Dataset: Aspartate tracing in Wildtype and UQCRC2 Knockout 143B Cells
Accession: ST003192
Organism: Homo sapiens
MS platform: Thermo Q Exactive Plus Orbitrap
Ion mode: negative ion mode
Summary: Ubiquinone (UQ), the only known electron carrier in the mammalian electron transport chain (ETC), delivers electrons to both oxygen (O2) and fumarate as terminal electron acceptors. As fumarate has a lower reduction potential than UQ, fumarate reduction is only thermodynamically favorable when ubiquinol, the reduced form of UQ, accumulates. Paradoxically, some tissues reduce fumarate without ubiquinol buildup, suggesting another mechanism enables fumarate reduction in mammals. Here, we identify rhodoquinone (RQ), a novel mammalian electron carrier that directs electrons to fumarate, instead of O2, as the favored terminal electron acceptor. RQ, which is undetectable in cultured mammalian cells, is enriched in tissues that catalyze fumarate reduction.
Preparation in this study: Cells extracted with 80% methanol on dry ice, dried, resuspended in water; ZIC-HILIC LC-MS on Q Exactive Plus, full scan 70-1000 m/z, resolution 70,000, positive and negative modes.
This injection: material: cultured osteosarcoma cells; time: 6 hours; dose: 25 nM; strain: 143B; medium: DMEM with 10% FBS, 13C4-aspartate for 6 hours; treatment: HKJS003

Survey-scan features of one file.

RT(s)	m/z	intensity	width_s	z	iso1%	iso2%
8	93.033	5.1e6	13	-	-	-
8	121.028	8.4e5	6	-	-	-
12	143.070	3.4e5	13	-	-	-
18	94.979	6.9e5	29	-	-	-
23	93.033	4.8e6	6	-	-	-
23	143.070	3.7e5	4	-	-	-
24	129.091	2.6e6	23	-	-	-
24	121.028	8.8e5	12	-	-	-
24	128.034	6.9e5	16	-	-	-
24	130.086	5.3e5	10	-	-	-
25	135.944	2.5e5	76	-	-	-
33	93.033	4.5e6	23	-	-	-
33	123.044	7.8e5	29	-	-	-
33	130.086	5.4e5	12	-	-	-
43	121.028	8.7e5	9	-	-	-
43	128.034	7.0e5	10	-	-	-
43	106.040	5.7e5	9	1	5	-
43	101.023	2.8e5	15	-	-	-
44	130.086	5.2e5	9	-	-	-
44	91.021	2.6e5	20	-	-	-
49	121.028	8.2e5	6	-	-	-
49	94.979	6.9e5	32	-	-	-
49	87.044	2.8e5	220	-	-	-
53	121.028	8.3e5	4	-	-	-
55	128.034	6.1e5	9	-	-	-
55	89.023	3.3e5	41	-	-	-
56	93.033	4.3e6	15	-	-	-
56	101.023	2.8e5	31	-	-	-
59	129.091	2.5e6	16	-	-	-
59	121.028	8.6e5	6	-	-	-
63	123.044	7.6e5	10	-	-	-
65	143.070	3.5e5	10	-	-	-
66	115.075	2.4e6	215	-	-	-
66	128.034	7.0e5	35	-	-	-
66	129.054	3.1e5	12	-	-	-
69	129.091	2.4e6	65	-	-	-
72	93.033	4.0e6	6	-	-	-
72	121.028	8.4e5	9	-	-	-
84	885.549	9.3e5	9	1	50	21
84	883.534	4.6e5	7	1	51	-
84	747.518	3.3e5	9	-	-	-
84	101.023	2.6e5	39	-	-	-
84	473.282	9.1e5	7	1	34	5
85	485.282	2.0e6	8	1	33	5
85	748.526	2.9e5	14	1	36	-
86	536.504	3.5e5	9	1	40	-
87	339.199	1.6e6	16	-	-	-
87	764.523	3.5e5	10	1	44	-
88	123.044	7.7e5	49	-	-	-
88	842.555	3.5e5	14	1	43	-
88	325.184	3.1e6	21	1	19	5
88	340.203	3.2e5	17	1	10	-
90	93.033	3.8e6	39	-	-	-
90	106.040	5.4e5	10	-	-	-
90	766.538	4.2e5	17	1	50	15
91	374.244	5.7e5	17	-	-	-
91	792.539	5.7e5	17	1	51	-
91	818.555	5.3e5	17	1	43	-
91	868.570	3.5e5	14	1	56	-
91	844.570	3.2e5	16	1	50	-
91	870.586	2.6e5	19	-	-	-
93	311.168	3.4e6	19	1	19	5
94	128.034	5.9e5	13	-	-	-
94	143.070	3.5e5	52	-	-	-
95	297.152	1.8e6	17	1	17	-
95	763.560	4.1e5	23	1	40	21
97	820.571	1.8e6	23	1	47	13
97	846.586	6.8e5	23	1	50	-
97	265.147	5.0e5	23	1	13	-
97	794.554	3.5e5	26	1	43	-
100	166.053	1.2e6	14	-	-	-
100	269.131	3.1e5	12	1	20	-
100	227.201	3.1e6	16	-	-	-
103	252.073	8.5e5	7	1	8	8
103	228.204	4.6e5	16	1	7	-
103	806.591	2.6e5	29	1	50	19
103	236.095	9.4e5	7	1	9	5
106	129.054	3.1e5	57	-	-	-
106	269.139	4.7e5	9	1	17	-
110	188.110	8.6e5	10	1	9	4
110	236.078	6.0e5	9	1	8	11
111	128.034	5.8e5	10	-	-	-
114	333.091	1.1e6	10	1	16	4
114	289.101	6.9e5	10	1	16	5
116	192.048	3.1e6	10	1	10	5
117	143.106	1.9e6	95	-	-	-
117	128.034	5.7e5	7	-	-	-
120	166.053	1.4e6	16	-	-	-
122	242.175	3.4e5	9	1	16	-
126	128.034	5.9e5	7	-	-	-
126	101.023	2.5e5	9	-	-	-
127	93.033	3.7e6	17	-	-	-
127	121.028	8.5e5	10	-	-	-
129	166.053	1.6e6	7	-	-	-
130	94.036	2.6e5	10	-	-	-
132	285.126	6.9e5	8	1	17	2
132	207.011	3.5e5	7	1	10	-
133	121.028	8.4e5	6	-	-	-
133	123.044	8.0e5	20	-	-	-
133	130.086	3.7e5	4	-	-	-
135	129.054	2.7e6	7	1	7	-
135	236.092	5.1e5	4	1	12	-
135	526.165	2.5e5	6	1	28	-
136	213.963	1.9e6	13	1	7	8
136	202.107	6.5e5	6	1	9	-
136	143.070	3.5e5	10	1	10	-
136	101.023	2.5e5	10	-	-	-
139	94.036	2.6e5	28	-	-	-
142	121.028	8.1e5	7	-	-	-
142	196.010	4.3e5	16	-	-	-
143	134.006	1.8e6	19	-	-	-
143	128.034	6.7e5	35	-	-	-
143	130.086	4.5e5	12	-	-	-
143	101.023	2.7e5	50	1	6	-
143	91.021	2.5e5	86	-	-	-
148	93.033	3.7e6	42	-	-	-
148	121.028	9.0e5	7	-	-	-
148	89.023	3.0e5	6	-	-	-
151	143.070	3.2e5	6	-	-	-
156	106.040	1.0e6	6	-	-	-
156	121.039	2.6e5	25	-	-	-
158	115.039	2.5e5	32	-	-	-
159	143.070	3.4e5	7	-	-	-
161	129.091	2.1e6	7	-	-	-
161	121.028	8.6e5	6	-	-	-
161	249.022	8.1e5	12	1	11	5
164	123.044	8.0e5	35	-	-	-
168	115.039	3.1e5	12	-	-	-
173	128.034	6.5e5	10	-	-	-
173	130.086	4.9e5	7	-	-	-
174	91.021	2.9e5	10	-	-	-
175	143.070	3.1e5	10	-	-	-
175	89.023	3.0e5	29	-	-	-
175	121.039	2.5e5	20	-	-	-
177	129.091	2.3e6	22	-	-	-
180	121.028	9.8e5	6	-	-	-
180	107.035	3.4e5	9	-	-	-
180	91.021	2.7e5	16	-	-	-
181	94.979	5.8e5	32	-	-	-
181	129.054	3.1e5	6	-	-	-
183	190.053	9.1e5	28	-	-	-
186	93.033	3.6e6	22	-	-	-
186	121.028	9.5e5	13	-	-	-
186	143.070	3.2e5	9	-	-	-
187	143.106	1.5e6	13	-	-	-
189	94.979	5.9e5	7	-	-	-
190	130.086	4.5e5	19	1	7	-
190	129.054	3.2e5	10	-	-	-
196	143.070	3.2e5	9	-	-	-
196	101.023	2.6e5	63	-	-	-
196	353.048	4.0e5	19	-	-	-
197	129.054	3.2e5	15	-	-	-
202	121.028	8.5e5	9	-	-	-
202	89.023	2.9e5	9	-	-	-
203	123.044	8.1e5	29	-	-	-
203	91.021	2.6e5	23	-	-	-
203	121.039	2.5e5	19	-	-	-
207	93.033	3.7e6	23	1	7	-
207	143.070	3.2e5	13	-	-	-
209	143.106	1.5e6	23	-	-	-
215	166.053	2.1e6	90	-	-	-
215	106.040	1.1e6	13	1	7	-
215	179.988	8.5e5	94	-	-	-
215	107.035	3.2e5	17	-	-	-
218	183.065	8.9e5	17	1	10	-
219	121.028	8.5e5	4	-	-	-
221	106.040	5.1e5	7	-	-	-
222	143.106	1.4e6	7	-	-	-
223	121.028	8.4e5	6	-	-	-
226	168.065	7.0e5	16	1	9	-
226	143.070	3.2e5	9	-	-	-
226	150.055	2.7e5	16	1	11	-
228	94.979	6.0e5	9	-	-	-
229	133.990	6.1e5	19	-	-	-
231	121.028	8.4e5	13	-	-	-
231	85.028	2.8e5	28	-	-	-
235	93.033	3.4e6	16	-	-	-
235	94.979	6.2e5	6	-	-	-
237	130.086	3.9e5	6	-	-	-
239	129.091	2.0e6	20	1	8	-
239	89.023	2.7e5	6	-	-	-
241	143.070	3.3e5	16	-	-	-
242	121.028	8.7e5	6	-	-	-
242	94.979	6.1e5	10	-	-	-
247	143.106	1.5e6	38	-	-	-
247	123.044	8.1e5	29	-	-	-
247	143.070	3.4e5	6	-	-	-
247	129.054	3.0e5	34	1	9	-
247	89.023	3.0e5	52	-	-	-
248	129.091	2.1e6	6	-	-	-
250	128.034	6.8e5	74	-	-	-
253	130.086	4.1e5	15	-	-	-
254	143.070	3.1e5	7	-	-	-
261	146.081	3.6e5	7	-	-	-
263	129.091	2.0e6	17	-	-	-
264	106.040	7.1e5	16	1	9	-
264	88.039	6.3e5	12	-	-	-
264	143.070	3.0e5	7	-	-	-
269	87.007	3.4e5	23	-	-	-
270	143.106	1.4e6	62	-	-	-
270	88.039	9.8e5	9	-	-	-
270	121.028	9.3e5	32	-	-	-
270	128.034	6.5e5	6	-	-	-
270	143.070	3.2e5	25	-	-	-
273	218.102	3.5e7	25	1	10	1
273	459.195	6.4e5	19	1	21	-
273	445.199	4.1e5	17	1	22	-
274	437.213	2.5e6	20	1	22	4
274	129.091	1.9e6	14	-	-	-
274	146.081	6.6e5	17	-	-	-
274	429.190	3.8e5	25	-	-	-
274	240.085	3.5e5	29	-	-	-
274	281.099	3.3e5	30	1	12	-
276	93.033	3.4e6	17	-	-	-
276	110.974	6.3e5	19	-	-	-
280	123.044	8.7e5	51	-	-	-
282	129.054	2.9e5	26	-	-	-
283	147.044	4.2e5	7	-	-	-
284	130.086	4.3e5	30	-	-	-
284	121.039	2.6e5	56	-	-	-
289	164.070	8.5e6	16	1	10	-
290	190.071	5.1e5	16	1	9	-
290	166.017	2.8e5	14	-	-	-
295	181.049	4.9e5	17	-	-	-
296	93.033	3.3e6	23	-	-	-
296	89.023	2.9e5	7	-	-	-
297	143.070	3.0e5	10	-	-	-
299	94.979	6.6e5	48	-	-	-
305	123.044	8.6e5	65	-	-	-
305	94.979	7.0e5	6	-	-	-
305	128.034	6.7e5	42	-	-	-
305	179.988	6.5e5	55	-	-	-
309	89.023	2.8e6	6	-	-	-
312	166.053	2.6e6	245	-	-	-
312	106.040	6.4e5	4	1	5	-
313	160.060	3.5e5	15	1	6	-
313	101.059	2.8e5	25	-	-	-
315	89.023	1.3e7	9	-	-	-
319	130.086	1.1e7	38	1	7	-
319	93.033	3.3e6	17	-	-	-
319	169.097	3.2e5	55	-	-	-
322	89.023	1.5e7	13	-	-	-
322	101.059	2.9e5	20	-	-	-
322	187.041	2.5e5	12	-	-	-
324	94.979	8.6e5	23	-	-	-
325	89.023	1.5e7	6	1	3	1
325	129.054	2.8e5	38	-	-	-
329	91.021	2.6e5	104	-	-	-
331	129.091	1.9e6	58	-	-	-
332	143.106	1.4e6	35	-	-	-
332	121.028	9.5e5	41	-	-	-
332	129.037	3.4e5	7	-	-	-
335	106.040	6.9e5	12	-	-	-
338	217.082	2.0e6	17	1	11	-
340	237.091	3.1e5	16	1	8	5
340	150.016	3.0e5	26	-	-	-
342	89.023	2.8e6	25	-	-	-
342	218.102	5.6e5	6	-	-	-
342	90.008	2.8e5	83	-	-	-
347	128.034	2.3e7	19	1	6	1
347	148.042	8.7e5	17	-	-	-
347	146.965	3.7e5	22	-	-	-
347	279.059	5.8e5	16	-	-	-
347	339.122	3.5e5	20	1	14	-
348	213.012	5.0e5	20	1	7	-
350	107.035	3.9e5	6	-	-	-
354	203.082	1.8e6	19	1	13	-
354	208.027	4.8e5	16	1	7	6
357	187.071	4.7e5	17	1	9	-
358	179.988	5.8e5	298	-	-	-
363	93.033	3.3e6	23	1	7	-
363	129.091	1.9e6	36	1	9	-
363	129.054	2.8e5	32	-	-	-
364	143.106	1.3e6	23	-	-	-
364	121.028	8.7e5	23	-	-	-
366	98.023	2.8e5	87	-	-	-
367	143.070	3.2e5	15	1	10	-
367	116.034	3.2e5	12	-	-	-
369	146.045	3.4e6	17	1	6	-
369	74.023	3.5e5	25	-	-	-
374	94.979	1.3e6	28	-	-	-
374	106.040	9.9e5	10	-	-	-
374	76.968	5.4e5	74	-	-	-
374	107.035	3.2e5	10	-	-	-
376	93.033	3.2e6	22	1	7	-
377	121.028	8.3e5	6	-	-	-
377	116.927	3.0e5	9	-	-	-
383	143.070	2.9e5	6	-	-	-
385	123.044	8.4e5	25	-	-	-
386	76.968	6.1e5	10	-	-	-
386	129.054	2.8e5	12	-	-	-
389	121.028	8.5e5	10	-	-	-
390	143.070	3.0e5	6	-	-	-
395	172.957	6.1e5	92	-	-	-
396	116.070	4.8e6	19	1	5	-
399	106.040	1.1e6	15	1	6	-
399	107.035	4.4e5	13	-	-	-
402	121.028	8.4e5	6	-	-	-
402	151.025	6.1e5	17	1	6	-
402	154.946	4.0e5	93	-	-	-
403	121.039	2.8e5	26	-	-	-
403	129.054	2.8e5	22	-	-	-
405	94.979	1.5e6	35	-	-	-
406	143.070	3.0e5	6	-	-	-
409	116.927	2.9e5	28	-	-	-
411	114.055	4.6e5	15	-	-	-
411	143.070	3.0e5	4	-	-	-
412	129.054	2.9e5	28	-	-	-
414	121.028	9.0e5	6	-	-	-
415	123.044	8.9e5	51	-	-	-
417	116.927	2.9e5	9	-	-	-
421	180.065	8.9e6	16	1	9	-
421	93.033	3.2e6	28	-	-	-
421	383.122	1.5e6	13	1	20	3
421	143.106	1.3e6	67	-	-	-
421	391.154	1.1e6	17	1	16	4
421	399.096	3.6e5	13	1	19	6
421	170.996	2.9e5	105	-	-	-
421	121.039	2.9e5	29	-	-	-
421	354.031	5.3e5	13	1	14	-
424	121.028	8.6e5	6	-	-	-
424	212.022	7.4e5	16	1	6	5
424	202.048	7.4e5	22	1	10	-
425	129.091	1.9e6	29	-	-	-
425	115.075	1.7e6	90	-	-	-
425	94.979	1.3e6	12	-	-	-
425	101.023	2.6e5	28	-	-	-
427	116.927	2.6e5	9	-	-	-
428	107.035	3.5e5	6	-	-	-
431	101.059	3.1e5	142	-	-	-
434	94.979	1.4e6	9	-	-	-
434	121.028	8.4e5	6	-	-	-
438	94.979	1.4e6	4	-	-	-
438	121.028	9.1e5	4	-	-	-
440	93.033	3.1e6	52	1	7	-
440	143.070	3.0e5	7	-	-	-
443	89.023	6.1e5	4	-	-	-
447	135.028	2.6e6	17	1	5	-
447	367.104	3.2e5	13	1	13	-
449	123.044	8.1e5	9	-	-	-
449	107.035	3.3e5	7	-	-	-
452	245.043	1.7e6	13	1	7	2
453	305.044	3.4e5	20	-	-	-
456	123.044	8.3e5	12	-	-	-
457	94.979	1.4e6	16	-	-	-
459	76.969	5.8e5	10	-	-	-
459	116.927	3.8e5	35	-	-	-
460	181.071	1.8e6	13	1	6	-
462	89.023	5.9e5	6	-	-	-
465	143.106	1.3e6	35	-	-	-
465	143.070	3.3e5	55	-	-	-
466	123.044	8.3e5	22	-	-	-
467	195.810	3.9e5	13	-	-	-
469	197.807	5.4e5	12	-	-	-
469	208.934	4.5e5	10	-	-	-
469	199.804	2.6e5	13	-	-	-
470	217.047	1.9e6	13	1	7	32
470	132.866	4.0e5	30	-	-	-
472	165.039	4.1e5	13	-	-	-
473	78.957	3.9e5	4	-	-	-
473	157.035	2.5e5	19	-	-	-
476	197.021	9.2e5	14	1	4	-
476	130.086	6.2e5	11	-	-	-
476	308.098	1.4e6	12	1	13	2
478	171.005	3.7e6	14	1	3	1
478	256.095	1.1e6	14	1	9	1
478	89.023	5.4e5	36	-	-	-
478	78.958	4.8e5	14	-	-	-
478	275.054	3.2e5	17	-	-	-
478	318.095	1.0e6	14	1	8	-
478	549.174	5.4e5	14	-	-	-
480	118.050	1.2e7	16	1	5	1
480	74.023	1.1e6	14	1	3	-
482	242.079	1.0e7	14	1	8	1
482	292.072	5.3e6	14	1	8	35
483	106.040	7.7e5	6	-	-	-
488	154.061	2.0e6	26	1	7	-
488	164.838	8.1e5	11	-	-	-
488	347.074	6.6e5	20	1	13	32
488	130.050	2.7e5	14	1	8	-
488	196.064	2.6e5	33	-	-	-
489	215.032	2.0e7	20	1	7	34
489	195.050	2.2e6	17	-	-	-
489	88.039	1.1e6	13	1	4	-
489	96.968	8.7e5	20	-	-	-
489	162.841	8.3e5	13	-	-	-
489	168.042	5.8e5	16	-	-	-
489	208.934	5.2e5	11	-	-	-
489	163.839	4.8e5	16	-	-	-
489	165.836	4.7e5	17	-	-	-
489	130.061	4.5e5	10	-	-	-
489	246.057	4.2e5	33	-	-	-
489	166.834	3.2e5	11	-	-	-
489	92.926	3.0e5	17	-	-	-
492	307.114	5.6e5	12	1	13	2
492	576.030	5.0e5	12	1	18	34
492	698.078	4.1e5	12	1	24	29
493	346.055	5.6e5	14	1	12	-
494	540.053	2.2e6	16	-	-	-
495	80.915	6.2e5	23	-	-	-
